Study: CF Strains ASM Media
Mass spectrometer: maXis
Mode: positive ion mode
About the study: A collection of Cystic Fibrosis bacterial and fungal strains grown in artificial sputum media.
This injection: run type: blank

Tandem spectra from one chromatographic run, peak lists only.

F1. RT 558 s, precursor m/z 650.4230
m/z: 141.066 207.085 243.092 264.269 282.280 337.191 375.216 413.262 456.301 568.425 569.420 570.420 590.402 591.393 606.672 633.636 634.596 650.428
abundance: 119 137 119 1000 182 119 128 171 119 271 122 117 230 269 119 195 115 371

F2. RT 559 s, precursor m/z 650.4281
m/z: 107.087 139.093 252.269 253.270 264.269 264.311 265.274 266.269 282.278 283.297 284.153 304.182 503.309 508.392 508.460 590.411 647.428 650.427
abundance: 103 100 129 208 1000 96 206 103 246 139 93 92 92 115 90 151 111 197

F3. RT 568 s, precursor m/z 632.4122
m/z: 209.085 211.095 264.268 288.162 290.136 293.171 312.157 332.154 351.174 460.262 516.323 520.286 570.416 571.371 572.387 573.394 630.402 632.408
abundance: 159 229 172 130 147 169 116 125 118 322 137 140 170 128 368 256 288 1000

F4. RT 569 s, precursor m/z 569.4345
m/z: 105.073 153.135 157.101 163.115 165.079 173.078 219.173 250.116 251.143 307.205 308.211 363.268 363.325 364.270 365.279 513.360 567.277 569.431
abundance: 84 91 183 85 106 91 313 90 133 196 114 1000 114 207 126 156 111 465

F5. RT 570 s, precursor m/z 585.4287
m/z: 82.946 151.147 158.806 175.148 208.111 219.174 220.180 235.132 263.181 264.263 277.181 305.101 309.177 329.159 367.277 526.585 582.473 583.538
abundance: 161 152 134 119 119 1000 474 123 148 130 128 130 123 123 128 128 136 134

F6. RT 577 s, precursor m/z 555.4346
m/z: 123.119 177.088 179.070 181.121 182.124 198.086 206.115 208.134 230.093 234.119 236.130 237.130 252.125 254.139 255.136 334.126 446.256 448.249
abundance: 84 77 101 469 109 107 91 272 78 125 1000 174 121 103 93 95 116 115

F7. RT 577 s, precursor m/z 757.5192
m/z: 117.091 125.917 175.131 184.074 185.080 186.128 215.148 233.179 234.178 244.161 302.209 362.163 380.168 505.334 659.602 754.454 754.527 755.575
abundance: 86 56 122 1000 55 110 105 103 89 56 70 58 125 60 57 72 88 70

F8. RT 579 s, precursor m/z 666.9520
m/z: 87.044 99.082 124.091 137.119 159.109 183.094 200.120 203.126 229.141 264.270 335.121 336.148 475.277 648.626 649.614 664.433 665.433 666.952
abundance: 787 239 236 199 199 196 1000 504 196 464 208 254 225 377 248 280 406 199

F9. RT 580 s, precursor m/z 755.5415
m/z: 115.078 117.091 146.981 175.133 176.134 184.073 186.123 233.178 331.224 362.162 432.192 436.234 482.367 592.432 619.403 695.461 752.511 753.434
abundance: 172 232 122 242 177 1000 395 201 125 120 120 215 117 125 126 175 130 134

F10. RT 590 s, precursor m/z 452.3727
m/z: 80.048 97.063 121.101 136.112 150.095 153.087 153.155 154.013 171.005 189.016 190.015 190.086 202.101 210.109 301.140 350.200 413.266 414.269
abundance: 60 68 68 67 60 63 70 65 193 144 62 65 61 63 258 60 1000 253

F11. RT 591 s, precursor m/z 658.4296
m/z: 87.045 175.150 177.124 189.079 203.131 228.143 250.116 264.143 271.117 292.152 299.145 372.327 413.260 489.241 563.508 655.460 656.466 658.430
abundance: 136 115 121 115 190 141 113 134 134 136 122 117 215 121 137 335 273 1000

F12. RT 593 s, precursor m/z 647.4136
m/z: 135.122 157.127 175.121 233.094 252.276 253.144 262.153 263.130 264.268 265.272 281.142 282.278 294.883 343.195 475.270 487.339 612.617 647.416
abundance: 89 89 86 78 112 80 85 107 1000 240 152 130 81 115 117 116 108 310

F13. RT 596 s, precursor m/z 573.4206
m/z: 123.082 177.087 221.038 223.058 227.129 239.054 241.064 248.090 350.177 360.235 377.180 461.297 462.302 465.112 465.223 558.261 571.415 573.428
abundance: 272 181 302 234 143 194 200 248 139 143 173 460 188 141 369 137 224 1000

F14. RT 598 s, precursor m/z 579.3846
m/z: 134.075 221.100 239.231 246.111 278.291 341.769 394.167 449.224 450.224 465.240 467.265 485.353 505.285 521.274 576.388 577.371 577.550 579.387
abundance: 140 164 142 138 231 133 127 378 162 207 197 129 375 142 135 515 146 1000

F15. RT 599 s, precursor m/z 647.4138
m/z: 121.103 135.124 157.125 235.132 252.271 254.159 262.254 263.132 264.268 281.137 282.278 293.219 300.294 538.334 587.396 603.341 645.490 647.414
abundance: 113 113 173 196 213 116 187 232 1000 255 206 115 131 229 124 116 759 750

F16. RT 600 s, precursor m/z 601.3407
m/z: 87.048 98.105 115.077 117.092 171.104 264.278 298.135 312.159 314.273 378.191 435.363 473.306 475.294 498.988 585.075 599.330 599.623 601.340
abundance: 75 51 62 52 63 61 80 51 55 52 56 72 54 62 51 153 66 1000

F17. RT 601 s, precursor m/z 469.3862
m/z: 86.093 148.115 149.130 168.966 174.058 197.010 202.107 210.114 212.233 223.091 233.154 240.151 243.173 321.143 385.240 401.690 427.313 469.386
abundance: 84 50 51 59 79 71 68 81 76 83 63 63 62 71 50 48 76 1000

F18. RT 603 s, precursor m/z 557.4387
m/z: 83.084 95.083 195.101 236.123 262.939 283.284 285.271 317.998 363.164 399.231 444.242 513.344 514.755 531.847 535.351 554.562 555.428 557.438
abundance: 35 38 46 34 39 38 44 50 37 35 42 36 44 42 45 52 44 1000

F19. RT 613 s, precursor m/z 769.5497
m/z: 164.005 182.022 306.171 316.155 332.145 334.165 334.221 341.306 352.175 354.191 390.223 408.237 409.239 430.284 587.539 627.531 706.540 767.545
abundance: 462 231 247 285 576 1000 218 247 687 307 279 791 269 285 244 449 237 218

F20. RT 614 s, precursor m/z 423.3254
m/z: 133.061 145.068 156.107 184.074 189.144 223.132 238.171 289.947 302.893 321.146 345.173 351.223 366.286 368.260 391.262 404.403 407.292 423.326
abundance: 64 56 69 67 67 56 50 60 53 72 65 72 47 60 59 56 97 1000

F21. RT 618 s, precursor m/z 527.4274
m/z: 102.094 120.086 122.105 145.075 172.858 177.118 221.135 281.316 283.262 285.145 290.143 313.181 433.974 483.344 494.036 525.276 525.398 527.428
abundance: 31 35 30 33 34 33 33 31 30 50 39 28 31 37 27 39 53 1000

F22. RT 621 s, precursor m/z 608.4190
m/z: 132.104 179.153 223.061 225.076 226.074 227.090 239.056 264.276 281.126 309.331 310.307 383.171 515.359 565.561 605.401 606.408 606.545 608.420
abundance: 174 197 177 186 172 418 183 188 180 244 307 199 199 219 390 626 216 1000

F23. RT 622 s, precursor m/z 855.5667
m/z: 219.172 260.184 261.111 303.986 305.980 323.205 364.186 370.193 421.265 477.326 478.314 688.617 798.539 851.528 851.579 853.519 853.564 855.566
abundance: 146 178 152 133 311 130 128 139 180 330 141 198 150 244 152 130 130 1000

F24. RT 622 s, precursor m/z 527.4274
m/z: 93.070 122.098 125.097 184.925 248.211 291.228 294.217 340.381 415.256 418.108 419.308 496.177 519.405 522.682 522.831 524.319 525.419 527.427
abundance: 30 27 32 27 35 30 29 27 37 31 28 34 30 32 29 44 38 1000

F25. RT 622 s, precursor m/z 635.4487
m/z: 83.084 117.098 244.293 252.268 264.271 264.298 282.279 363.177 374.304 409.187 455.198 505.318 521.309 522.318 523.322 633.359 633.431 635.448
abundance: 96 86 108 142 450 85 136 112 88 135 82 145 145 105 247 92 497 1000

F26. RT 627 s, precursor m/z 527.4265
m/z: 107.085 118.094 133.096 151.116 153.089 255.168 256.259 267.296 310.315 317.322 361.283 371.238 409.263 478.463 483.372 493.427 525.284 527.428
abundance: 170 145 205 153 139 142 162 139 222 139 125 170 142 125 168 131 202 1000

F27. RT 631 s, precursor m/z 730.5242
m/z: 81.071 107.085 111.119 123.086 151.071 163.154 184.074 294.736 351.190 366.191 570.307 591.434 591.526 592.508 675.367 727.515 728.490 730.523
abundance: 82 94 105 105 82 82 1000 91 84 85 84 102 190 86 84 213 160 292

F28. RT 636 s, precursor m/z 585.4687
m/z: 222.776 256.274 281.176 282.277 283.283 292.131 299.301 357.153 361.296 378.259 416.233 497.342 520.562 528.371 582.589 583.457 583.903 585.470
abundance: 40 37 37 37 35 34 55 36 34 62 39 41 39 42 60 39 47 1000

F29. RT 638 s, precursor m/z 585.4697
m/z: 112.085 114.032 135.025 201.077 233.157 282.280 299.309 301.307 313.280 377.244 380.254 416.927 453.267 482.367 559.855 571.314 582.542 585.470
abundance: 23 26 28 27 44 46 42 24 33 26 29 25 28 27 33 25 31 1000

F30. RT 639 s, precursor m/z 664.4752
m/z: 87.046 123.120 200.122 211.208 251.133 260.129 264.269 265.264 282.277 380.213 388.340 394.243 508.362 552.353 553.352 661.468 661.644 664.482
abundance: 168 156 178 154 163 175 1000 201 311 159 154 149 182 178 208 258 159 351
